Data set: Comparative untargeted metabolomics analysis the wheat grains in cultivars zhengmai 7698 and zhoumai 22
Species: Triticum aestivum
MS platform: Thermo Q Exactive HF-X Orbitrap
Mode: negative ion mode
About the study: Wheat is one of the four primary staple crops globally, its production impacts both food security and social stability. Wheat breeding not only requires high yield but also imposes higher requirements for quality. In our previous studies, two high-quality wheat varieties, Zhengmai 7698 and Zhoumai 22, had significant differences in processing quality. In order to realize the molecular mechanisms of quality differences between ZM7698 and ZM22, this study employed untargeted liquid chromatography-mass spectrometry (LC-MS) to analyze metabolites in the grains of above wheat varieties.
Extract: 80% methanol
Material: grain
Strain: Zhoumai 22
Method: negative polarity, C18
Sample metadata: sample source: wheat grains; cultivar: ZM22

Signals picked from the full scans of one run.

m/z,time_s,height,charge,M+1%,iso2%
291.1967,380,1.5e6,-,-,-
357.0934,381,7.1e6,-,-,-
415.3181,381,5.6e6,-,-,-
351.2157,381,5.3e6,-,-,-
233.1157,381,4.2e6,-,-,-
439.0019,381,4.0e6,-,-,-
403.0013,381,3.9e6,-,-,-
276.1275,381,3.8e6,-,-,-
429.0174,381,3.1e6,-,-,-
399.0263,381,3.0e6,-,-,-
425.0808,381,2.8e6,-,-,-
376.9858,381,2.8e6,-,-,-
466.9961,381,2.6e6,-,-,-
461.3241,381,2.4e6,-,-,-
511.0399,381,2.3e6,-,-,-
473.0246,381,2.1e6,-,-,-
563.0141,381,1.9e6,-,-,-
180.9886,381,1.9e6,-,-,-
493.0676,381,1.8e6,-,-,-
301.2022,381,1.7e6,-,-,-
521.0242,381,1.6e6,-,-,-
593.0465,381,1.4e6,-,-,-
487.0206,381,4.8e6,-,-,-
453.0179,381,4.3e6,-,-,-
533.1962,381,4.0e6,-,-,-
375.0073,381,3.9e6,-,-,-
380.9983,381,3.8e6,-,-,-
382.9954,381,3.7e6,-,-,-
416.9991,381,3.4e6,-,-,-
471.0083,381,3.3e6,-,-,-
449.0236,381,3.2e6,-,-,-
393.0176,381,3.1e6,-,-,-
443.0149,381,3.1e6,-,-,-
362.9888,381,3.0e6,-,-,-
463.0022,381,3.0e6,-,-,-
503.0151,381,2.8e6,-,-,-
468.9927,381,2.6e6,-,-,-
535.0216,381,2.5e6,-,-,-
350.1644,381,2.3e6,-,-,-
491.0339,381,2.1e6,-,-,-
513.0364,381,2.0e6,-,-,-
388.9859,381,1.9e6,-,-,-
353.2328,381,1.8e6,-,-,-
387.1920,381,1.7e6,-,-,-
375.2651,382,7.2e6,1,24,-
322.9940,382,5.7e6,-,-,-
379.0013,382,4.5e6,-,-,-
483.0085,382,4.3e6,-,-,-
473.0047,382,4.2e6,-,-,-
274.9763,382,4.0e6,-,-,-
406.9955,382,4.0e6,-,-,-
357.0163,382,3.4e6,-,-,-
419.0138,382,3.1e6,-,-,-
485.0246,382,3.1e6,-,-,-
452.9985,382,2.8e6,-,-,-
481.0302,382,2.7e6,-,-,-
391.0211,382,2.4e6,-,-,-
531.0083,382,2.0e6,-,-,-
515.0513,382,2.0e6,-,-,-
444.9928,382,1.8e6,-,-,-
439.2819,382,1.8e6,-,-,-
480.9923,382,1.6e6,-,-,-
251.1264,382,1.6e6,-,-,-
320.9791,382,1.5e6,-,-,-
577.0315,382,1.4e6,-,-,-
541.0114,382,1.3e6,-,-,-
425.2527,382,8.5e6,1,23,-
465.2086,382,7.4e6,1,21,-
331.0010,382,4.7e6,-,-,-
385.0108,382,4.1e6,-,-,-
415.0017,382,3.8e6,-,-,-
515.0148,382,3.7e6,-,-,-
467.0141,382,3.4e6,-,-,-
547.0215,382,3.4e6,-,-,-
409.0115,382,3.3e6,-,-,-
394.9952,382,3.3e6,-,-,-
430.9956,382,3.0e6,-,-,-
425.0050,382,2.9e6,-,-,-
437.0047,382,2.8e6,-,-,-
461.0056,382,2.8e6,-,-,-
451.0207,382,2.8e6,-,-,-
340.9855,382,2.7e6,-,-,-
457.0113,382,2.6e6,-,-,-
401.0230,382,2.6e6,-,-,-
533.0058,382,2.5e6,-,-,-
398.9894,382,2.4e6,-,-,-
569.0251,382,2.4e6,-,-,-
517.0309,382,2.3e6,-,-,-
489.0180,382,2.3e6,-,-,-
464.9987,382,2.2e6,-,-,-
389.0232,382,2.1e6,-,-,-
521.0055,382,2.1e6,-,-,-
565.0118,382,2.1e6,-,-,-
410.9894,382,1.9e6,-,-,-
392.9800,382,1.9e6,-,-,-
493.2403,382,1.8e6,-,-,-
441.0364,382,1.7e6,-,-,-
545.0057,382,1.7e6,-,-,-
611.0363,382,1.7e6,-,-,-
505.0304,382,1.5e6,-,-,-
523.0405,382,1.4e6,-,-,-
356.9797,382,1.4e6,-,-,-
423.2868,383,8.0e6,1,27,-
373.1632,383,5.8e6,-,-,-
211.1336,383,4.9e6,-,-,-
413.0049,383,4.1e6,-,-,-
313.2750,383,3.8e6,-,-,-
519.0269,383,3.4e6,-,-,-
283.0615,383,3.3e6,-,-,-
529.0309,383,3.2e6,-,-,-
235.1338,383,3.1e6,-,-,-
372.9916,383,3.1e6,-,-,-
537.0179,383,3.0e6,-,-,-
369.0167,383,2.7e6,-,-,-
285.2073,383,2.6e6,-,-,-
499.0209,383,2.6e6,-,-,-
456.9925,383,2.4e6,-,-,-
561.0384,383,2.4e6,-,-,-
443.1668,383,2.4e6,-,-,-
527.0150,383,2.4e6,-,-,-
420.9925,383,2.3e6,-,-,-
289.1809,383,2.3e6,-,-,-
583.0422,383,2.2e6,-,-,-
392.2056,383,2.0e6,-,-,-
601.1839,383,2.0e6,-,-,-
209.1292,383,2.0e6,-,-,-
497.0054,383,2.0e6,-,-,-
364.9852,383,1.9e6,-,-,-
475.0018,383,1.9e6,-,-,-
209.1179,383,1.9e6,-,-,-
512.9987,383,1.7e6,-,-,-
465.0539,383,1.7e6,-,-,-
549.0375,383,1.7e6,-,-,-
435.0077,384,4.3e6,-,-,-
501.0364,384,4.2e6,-,-,-
395.0140,384,4.0e6,-,-,-
505.0114,384,3.9e6,-,-,-
282.9814,384,3.5e6,-,-,-
500.9997,384,2.8e6,-,-,-
360.9919,384,2.8e6,-,-,-
439.0203,384,2.8e6,-,-,-
475.0212,384,2.6e6,-,-,-
461.0245,384,2.4e6,-,-,-
424.9863,384,2.2e6,-,-,-
507.0279,384,2.2e6,-,-,-
525.0186,384,2.2e6,-,-,-
559.0221,384,2.1e6,-,-,-
329.1742,384,2.0e6,-,-,-
511.0026,384,2.0e6,-,-,-
185.1177,384,1.9e6,-,-,-
443.0332,384,1.9e6,-,-,-
463.0395,384,1.9e6,-,-,-
565.0513,384,1.8e6,-,-,-
541.0316,384,1.8e6,-,-,-
423.0274,384,1.8e6,-,-,-
543.0473,384,1.8e6,-,-,-
448.9862,384,1.7e6,-,-,-
567.0284,384,1.6e6,-,-,-
547.0590,384,1.5e6,-,-,-
587.0144,384,1.5e6,-,-,-
543.3179,384,3.3e6,-,-,-
493.0120,384,2.7e6,-,-,-
705.3712,384,2.4e6,-,-,-
533.0433,384,2.3e6,-,-,-
523.0022,384,2.1e6,-,-,-
478.9959,384,1.8e6,-,-,-
349.2002,384,1.8e6,-,-,-
422.9893,384,1.6e6,-,-,-
341.0618,385,5.3e6,-,-,-
311.2593,385,3.0e6,-,-,-
396.9920,385,2.9e6,-,-,-
273.0746,385,2.6e6,-,-,-
427.2339,385,2.0e6,-,-,-
597.0185,385,1.9e6,-,-,-
543.0085,385,1.7e6,-,-,-
409.0486,385,1.7e6,-,-,-
251.0925,385,5.3e6,-,-,-
179.1071,385,3.7e6,-,-,-
389.2912,385,2.8e6,-,-,-
749.3608,385,2.4e6,-,-,-
454.9953,385,1.8e6,-,-,-
549.0188,385,1.6e6,-,-,-
543.0278,385,1.3e6,-,-,-
362.9700,386,9.7e6,-,-,-
423.2369,386,5.6e6,-,-,-
355.2106,386,5.6e6,-,-,-
363.0074,386,4.6e6,-,-,-
296.9783,386,4.5e6,-,-,-
387.0076,386,3.4e6,-,-,-
441.0181,386,2.9e6,-,-,-
427.0020,386,2.8e6,-,-,-
495.0085,386,2.8e6,-,-,-
488.9992,386,2.3e6,-,-,-
555.0084,386,2.0e6,-,-,-
509.0055,386,1.9e6,-,-,-
493.0309,386,1.9e6,-,-,-
311.1867,386,1.8e6,-,-,-
400.9858,386,1.8e6,-,-,-
334.9776,386,1.7e6,-,-,-
553.0115,386,1.5e6,-,-,-
